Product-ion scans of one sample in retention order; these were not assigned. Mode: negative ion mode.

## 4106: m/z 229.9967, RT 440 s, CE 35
87.0110  50
113.0140  39
114.0217  156
115.0295  246
119.0246  30
133.9934  29
141.0088  123
147.0193  148
161.0149  999
161.9886  181
162.0228  178
178.0175  45
178.9915  56
209.9894  90
229.9958  331

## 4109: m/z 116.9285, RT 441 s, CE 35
59.0134  12
66.9986  10
71.0498  25
73.0290  74
99.9252  999
116.9279  526

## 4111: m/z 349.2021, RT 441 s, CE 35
60.9927  69
88.0547  58
105.1313  53
114.0573  57
121.8560  56
161.0015  110
198.7982  61
349.2006  999

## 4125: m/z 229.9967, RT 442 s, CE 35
44.9978  56
68.9954  61
74.9903  138
91.0214  63
93.0009  66
114.0217  55
115.0250  125
115.0295  73
116.0329  200
116.9952  70
140.9598  77
142.0121  163
148.0227  133
161.0149  114
162.0184  999
162.9918  131
163.0261  218
184.9497  93

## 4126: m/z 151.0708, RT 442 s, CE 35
44.9977  33
86.0509  397
88.0665  999
89.9801  28
93.0342  66
106.0770  749
115.9933  29
151.0699  81

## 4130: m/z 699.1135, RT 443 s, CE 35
134.0604  89
150.0554  11
161.0152  14
162.0227  22
198.0221  467
209.9896  30
229.9956  999
230.0156  12
294.0543  374
382.0664  28
547.0400  19

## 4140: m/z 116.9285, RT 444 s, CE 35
59.0134  13
66.9985  13
71.0498  27
73.0290  68
99.9252  999
116.9279  595

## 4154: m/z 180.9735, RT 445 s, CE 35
41.0028  17
42.9973  16
44.9977  999
46.9537  15
49.0035  261
66.9986  16
68.9953  118
90.9038  35
92.9194  166
92.9932  415
94.9935  27
96.9598  30
104.9953  33
112.9851  68
132.9901  32
136.9830  176

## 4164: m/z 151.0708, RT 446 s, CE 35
45.9469  30
74.9579  33
75.0046  33
86.0509  416
88.0665  999
90.9985  37
93.0343  46
103.0403  36
106.0770  722
151.0701  131

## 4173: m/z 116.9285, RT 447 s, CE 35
66.9985  14
71.0498  21
73.0291  66
99.9252  999
116.9279  572

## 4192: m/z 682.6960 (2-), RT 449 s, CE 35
96.9595  36
123.0444  26
149.5968  21
149.6063  39
149.6156  67
149.6259  64
149.6353  37
167.0343  94
246.9908  159
279.0768  25
300.1306  22
357.1516  59
393.1077  73
458.1450  39
559.1379  43
682.6935  999
746.2319  28
751.2669  36

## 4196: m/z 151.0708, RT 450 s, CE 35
41.0029  35
44.9978  40
86.0509  347
88.0665  999
90.9985  37
94.9571  28
96.0211  102
106.0770  733
107.0498  52
114.9756  28
136.0527  35
151.0701  74

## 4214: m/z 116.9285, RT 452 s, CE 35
66.9985  15
71.0498  22
73.0290  55
99.9252  999
116.9279  573

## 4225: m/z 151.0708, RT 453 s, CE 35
48.9822  30
75.0049  34
83.9903  33
86.0509  452
88.0665  999
106.0770  668
107.0497  41
111.0976  36
151.0701  116

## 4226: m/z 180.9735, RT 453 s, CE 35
44.9977  999
49.0035  257
54.9935  18
56.0001  14
56.0631  14
62.0298  18
66.9986  45
68.9953  161
90.9038  35
92.9195  139
92.9933  510
94.9935  34
95.9972  16
96.9879  17
104.9952  30
112.9851  44
132.9899  22
136.9830  178

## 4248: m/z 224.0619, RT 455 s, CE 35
42.9117  17
47.9512  19
68.9953  22
76.9758  15
79.9569  74
89.9165  22
92.9953  16
96.9595  999
102.9365  18
103.0124  18
175.1613  18
211.0427  17
224.0623  34

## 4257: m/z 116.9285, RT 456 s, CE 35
66.9985  20
71.0498  21
73.0290  45
99.9252  999
116.9279  607

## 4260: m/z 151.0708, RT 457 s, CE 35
54.9985  35
56.9470  29
59.0312  30
65.0031  30
67.0780  31
75.0047  39
83.9142  29
86.0509  450
88.0665  999
88.9999  29
90.9984  49
91.0666  28
93.0341  47
97.9844  28
102.9995  42
106.0770  623
107.0495  38
151.0702  71

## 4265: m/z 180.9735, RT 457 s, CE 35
44.9977  999
49.0035  285
66.9986  36
68.9953  220
90.9039  35
92.9194  190
92.9932  424
94.9935  25
96.9595  28
102.0279  15
104.9954  20
112.9850  52
114.8567  16
132.9904  24
136.9089  23
136.9830  219

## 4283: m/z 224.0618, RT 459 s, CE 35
58.9521  12
77.0086  14
79.9569  38
80.9782  11
89.9165  28
96.9595  999
149.1811  14
224.0611  29

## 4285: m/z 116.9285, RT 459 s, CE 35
66.9985  16
71.0498  20
73.0290  44
99.9252  999
116.9279  579

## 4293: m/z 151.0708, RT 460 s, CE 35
40.9534  28
44.9979  31
54.9986  48
75.0048  33
82.9937  39
86.0508  364
88.0665  999
90.9986  53
94.9567  36
102.9996  51
104.8632  27
106.0770  654
107.0496  38
111.0046  31
151.0699  58

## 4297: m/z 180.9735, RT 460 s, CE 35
43.9027  15
44.9977  999
49.0035  288
50.0529  13
67.0186  31
68.9953  238
90.9038  52
90.9986  15
92.9194  179
92.9932  464
93.0342  19
94.9935  21
96.9596  120
104.9954  26
112.8410  16
112.9850  41
132.9901  26
136.9829  212

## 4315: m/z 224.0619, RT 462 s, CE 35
61.0033  12
78.1000  12
79.9569  70
89.9164  20
91.9119  15
96.9595  999
113.1346  13
122.8384  15
190.8986  15
224.0613  33

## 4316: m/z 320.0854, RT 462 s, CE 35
63.9810  297
71.8905  267
80.8679  276
94.1153  306
102.9484  535
116.9279  909
116.9950  341
146.9606  878
174.9553  999
176.0009  268
200.0679  320
274.2169  316
276.1221  279
305.0616  451
312.1026  341

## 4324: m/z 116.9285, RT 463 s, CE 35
66.9985  17
71.0498  18
73.0290  45
99.9252  999
116.9279  554

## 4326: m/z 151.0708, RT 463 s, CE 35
41.9980  26
54.9985  48
66.9114  31
75.0049  70
85.8848  28
86.0509  385
88.0665  999
90.9985  45
102.9996  43
106.0770  684
151.0699  98

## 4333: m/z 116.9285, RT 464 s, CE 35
71.0499  51
73.0290  111
74.9094  23
100.9253  999

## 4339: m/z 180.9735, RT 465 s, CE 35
44.9977  999
49.0035  232
66.9986  23
67.0187  22
68.9953  220
73.0080  15
90.9038  52
92.9195  166
92.9933  426
94.9934  28
104.9952  33
111.1238  17
112.9851  62
132.9902  28
136.9829  202
138.0281  15
180.9728  21

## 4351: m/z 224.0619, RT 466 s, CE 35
55.0679  14
79.9569  48
89.9164  17
96.9596  999
100.9882  12
117.9990  13
149.8680  14
224.0611  78

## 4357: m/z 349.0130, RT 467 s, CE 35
54.0190  76
75.0825  81
124.8488  82
130.9250  330
132.9406  434
150.9152  110
164.9306  106
168.8730  79
176.9308  109
216.0263  999
232.0213  403
260.0160  308
304.0055  175
306.1875  88
342.6636  89

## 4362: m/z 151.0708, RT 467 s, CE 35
75.0048  49
79.9766  34
86.0509  444
88.0665  999
106.0770  773
106.8918  28
120.8883  33
130.9943  35
151.0701  95

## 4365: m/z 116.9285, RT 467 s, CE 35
66.9985  16
71.0498  14
73.0290  47
99.9252  999
116.9279  578

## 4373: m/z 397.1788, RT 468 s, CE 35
68.9954  140
72.0024  73
102.9330  333
112.9850  278
116.9283  109
146.9229  155
173.8704  97
174.9556  145
177.9890  68
182.0289  999
192.9275  87
198.9359  100
198.9994  71
255.7749  66
358.1631  79

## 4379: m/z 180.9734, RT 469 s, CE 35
40.9252  12
41.0029  15
44.9977  999
49.0035  247
66.9986  25
68.0723  15
68.9953  220
90.9040  36
92.9194  175
92.9932  421
94.9933  27
104.9953  38
112.9851  40
132.9901  39
136.9830  210
151.9870  15
166.2162  16
180.9735  15

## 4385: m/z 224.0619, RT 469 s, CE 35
68.9955  14
76.9673  12
79.9569  48
86.9471  13
89.9165  12
95.9518  14
96.9595  999
109.8665  11
160.9888  11
162.8491  11
224.0612  32

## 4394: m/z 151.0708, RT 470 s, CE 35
44.9978  36
67.9600  34
86.0508  439
88.0665  999
90.9986  35
106.0770  692
107.0497  96
151.0701  125

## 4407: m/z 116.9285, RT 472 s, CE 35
66.9985  14
71.0498  18
73.0290  69
99.9252  999
116.9279  602

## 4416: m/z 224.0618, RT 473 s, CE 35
79.9569  56
95.9518  16
96.9595  999
117.9625  17
224.0611  33

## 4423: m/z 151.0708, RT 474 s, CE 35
54.9986  32
75.0045  38
80.1159  32
81.9701  33
86.0508  435
88.0665  999
90.0159  32
106.0770  683
106.9173  32
151.0700  120

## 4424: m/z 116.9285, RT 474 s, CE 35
45.5618  26
50.7282  53
53.2647  27
54.1588  26
54.6686  27
71.0499  57
73.0291  67
73.3295  26
78.5586  22
80.3789  27
80.7911  24
81.1914  24
99.8233  23
100.9253  999

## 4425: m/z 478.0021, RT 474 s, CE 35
79.9569  59
112.9366  999
143.9008  76

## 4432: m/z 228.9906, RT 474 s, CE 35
57.0342  31
59.0134  47
65.0030  16
68.9953  176
75.0048  25
79.9569  41
80.9954  34
90.9984  20
92.9952  999
94.9935  21
112.9850  99
118.9929  17
134.0367  134
140.9951  62
142.9919  221
149.0601  43
161.0018  20
180.9889  29

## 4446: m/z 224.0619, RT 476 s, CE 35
79.9568  58
95.9517  13
96.9595  999
117.9984  13
224.0606  34

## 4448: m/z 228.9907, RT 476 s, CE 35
51.9767  193
64.0940  199
81.9749  201
92.9955  545
93.9987  504
141.0083  306
161.0149  999
161.9883  459
220.1687  271

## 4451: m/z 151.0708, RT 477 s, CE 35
41.9981  34
62.0020  34
82.9934  45
86.0508  415
86.0541  55
88.0665  999
90.9986  59
106.0770  744
115.1308  28
130.9944  37
133.9508  37
139.8904  29
151.0699  85

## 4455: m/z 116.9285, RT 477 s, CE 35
66.9985  16
71.0498  12
73.0290  45
99.9252  999
116.9279  604

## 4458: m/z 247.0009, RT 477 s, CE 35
44.9978  35
59.0134  72
68.9953  263
78.9586  95
92.9952  999
94.9944  329
96.9597  71
99.0048  42
111.0047  38
112.9850  80
113.0014  167
116.9279  127
116.9953  36
128.9953  37
140.9952  44
176.9973  150
178.9919  66
206.9870  33

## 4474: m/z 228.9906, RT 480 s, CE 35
44.9977  11
57.0342  20
59.0134  17
68.9953  96
92.9952  999
94.9938  11
112.9850  62
116.9951  12
118.9919  23
130.9921  14
140.9951  36
142.9918  143
161.0014  19
180.9886  26
188.9962  13
208.9834  27

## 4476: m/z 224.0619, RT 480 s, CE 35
68.9953  11
79.9568  44
89.9164  12
95.9519  11
96.9595  999
224.0608  39

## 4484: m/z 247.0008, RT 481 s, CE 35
44.9977  25
59.0135  30
62.9883  48
68.9953  270
78.9585  102
92.9952  999
94.9944  283
96.9595  51
108.9899  23
112.9849  80
113.0014  175
116.9279  82
116.9953  32
128.9951  23
140.9947  45
144.9911  29
176.9971  157
178.9919  62

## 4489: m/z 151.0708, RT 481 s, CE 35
40.9676  26
44.0081  29
44.9666  28
54.9985  62
75.0047  96
82.9931  30
86.0508  405
88.0665  999
90.9986  51
96.9099  26
102.9995  57
106.0770  627
107.0496  35
144.9147  30
151.0700  121

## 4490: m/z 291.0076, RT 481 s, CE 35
47.0733  66
51.0340  69
68.9953  78
70.9936  72
92.9952  305
100.9330  374
116.9951  999
125.0024  83
154.9915  89
166.9918  847
178.9928  88
182.9870  117
186.9980  754
207.0044  211

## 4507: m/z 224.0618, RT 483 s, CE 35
47.0574  13
57.0299  11
79.9568  38
96.9595  999
214.8920  11
224.0611  56

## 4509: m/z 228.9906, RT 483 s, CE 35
57.0342  28
58.9935  19
59.0135  27
68.9953  138
79.8844  13
92.9952  999
112.9850  79
116.9954  18
118.9920  41
140.9952  42
142.9918  132
161.0015  25
180.9884  24
188.9970  16
208.9833  32

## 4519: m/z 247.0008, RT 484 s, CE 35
62.9884  24
68.9953  718
78.9587  35
92.9952  999
94.9944  66
96.9597  46
112.9850  256
113.0014  165
116.9279  97
116.9954  22
128.9952  34
140.9951  43
176.9972  152
178.9922  66
205.8317  24
206.9868  45
214.1003  24
243.9643  23

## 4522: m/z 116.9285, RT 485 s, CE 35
66.9985  16
71.0498  18
73.0290  40
99.9252  999
116.9279  579

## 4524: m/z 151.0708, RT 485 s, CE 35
54.9985  49
55.0337  31
60.9452  33
75.0048  60
78.9513  32
82.9935  50
86.0508  430
88.0665  999
90.9986  63
106.0770  759
114.0763  33
139.0222  33
151.0702  72

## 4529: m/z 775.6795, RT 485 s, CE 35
72.0086  13
126.9043  999
574.7479  16

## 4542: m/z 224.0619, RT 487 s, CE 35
79.9569  45
91.9117  11
95.9518  12
96.9596  999
117.9985  14
155.0005  11
224.0611  22

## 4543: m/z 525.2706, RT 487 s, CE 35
75.0083  787
85.0293  415
100.8935  202
111.9886  208
112.9851  508
113.0239  695
158.9870  213
174.9554  336
192.9891  363
206.9867  244
275.0825  256
525.2682  999

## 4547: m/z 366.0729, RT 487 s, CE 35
75.0628  205
81.0772  175
100.9330  231
101.9404  831
128.9957  238
132.9903  218
136.0397  556
145.9300  734
146.9606  378
174.8216  227
174.9556  482
178.9919  415
180.0363  233
194.9862  343
228.9913  215
286.0253  223
304.0528  999
366.0709  322

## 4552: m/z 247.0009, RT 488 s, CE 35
59.0135  29
68.9953  999
92.9952  552
94.9942  67
96.9596  71
99.0047  36
111.0047  38
112.9850  416
113.0014  54
116.9279  141
116.9956  31
128.9951  29
140.9953  69
176.9971  91
178.9920  69
198.9977  35
206.9868  28
226.9931  39

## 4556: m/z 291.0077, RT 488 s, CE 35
57.0084  43
64.0633  46
68.9954  83
69.0640  43
89.9681  43
92.9952  255
100.9330  191
111.0051  52
116.9951  999
129.9734  44
154.9913  50
166.9918  859
178.9921  61
182.9869  74
186.9980  918
207.0042  230
250.9928  47
284.7489  43

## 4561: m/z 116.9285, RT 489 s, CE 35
66.9985  15
71.0498  13
73.0290  40
99.9252  999
116.9279  579

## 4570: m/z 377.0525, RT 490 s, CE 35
57.9752  999
112.9850  11
149.0203  12
169.0266  15
188.9960  13
209.0019  13
350.0402  20

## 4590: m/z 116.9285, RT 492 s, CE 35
66.9985  21
71.0498  13
73.0290  37
99.9252  999
116.9279  601

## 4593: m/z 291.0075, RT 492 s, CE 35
68.9954  36
92.9952  183
94.9943  39
100.9330  145
116.9951  999
121.0289  63
122.9486  37
128.9957  44
138.9991  52
154.9922  37
164.9962  35
166.9917  977
178.0311  39
182.9866  52
186.9980  939
202.9924  60
204.9886  41
207.0041  237

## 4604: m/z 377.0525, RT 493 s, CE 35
57.9752  999
68.9955  17
112.9850  22
116.9279  13
116.9954  15
132.9905  11
161.0012  11
165.0150  16
169.0266  21
176.9960  11
185.0214  11
188.9962  24
209.0029  14
212.9962  10
213.0160  13
233.0224  11
341.8637  10
350.0403  20

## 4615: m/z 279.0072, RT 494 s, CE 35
62.9884  28
68.9953  999
75.0048  21
92.9952  118
94.9945  71
104.9952  234
112.9850  715
116.9954  29
120.9901  36
125.0013  99
132.9899  15
140.9958  21
145.0075  634
145.9173  14
148.9852  15
170.9866  42
171.8328  14
209.0036  53

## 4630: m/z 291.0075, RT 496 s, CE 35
62.9884  38
68.9954  54
72.9488  30
85.0117  31
90.9988  34
92.9952  192
100.9331  195
116.9951  933
128.9958  51
140.9960  33
164.0275  31
166.9918  999
182.9866  46
186.9980  902
202.9920  36
207.0040  217

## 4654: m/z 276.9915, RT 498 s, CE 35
60.9552  39
68.9954  83
85.8901  40
86.9886  43
92.9953  150
94.9935  45
111.0056  76
116.9953  82
128.9962  54
140.9950  85
153.0148  58
169.7944  45
188.9957  58
192.9885  999
212.0722  41
212.9950  125
257.0028  49
268.1259  39

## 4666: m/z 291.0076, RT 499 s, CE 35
68.9954  53
84.9903  35
92.9952  153
99.0048  33
100.9331  117
111.0056  35
116.9951  967
145.0075  33
154.9922  42
159.0056  35
162.9988  35
166.9918  972
167.9956  31
182.9871  37
186.9980  999
204.9890  34
207.0040  190
230.9876  37

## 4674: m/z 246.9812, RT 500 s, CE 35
68.9953  280
92.9952  51
96.9595  19
112.9851  13
116.9279  43
116.9951  13
118.9920  27
128.9954  16
130.9919  999
140.9950  24
178.9918  33
180.9886  24
246.9801  57

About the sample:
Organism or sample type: Homo sapiens
Acquired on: Thermo Orbitrap Fusion Lumos Tribrid
Study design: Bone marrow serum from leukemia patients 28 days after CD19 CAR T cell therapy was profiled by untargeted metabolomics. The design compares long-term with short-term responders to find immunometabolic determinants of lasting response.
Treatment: CD19 CAR T cell therapy
Time: day 28 after CAR T infusion
Material: bone marrow serum
Clinical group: leukemia, short-term responder to CD19 CAR T therapy
Method: reversed-phase negative
Title: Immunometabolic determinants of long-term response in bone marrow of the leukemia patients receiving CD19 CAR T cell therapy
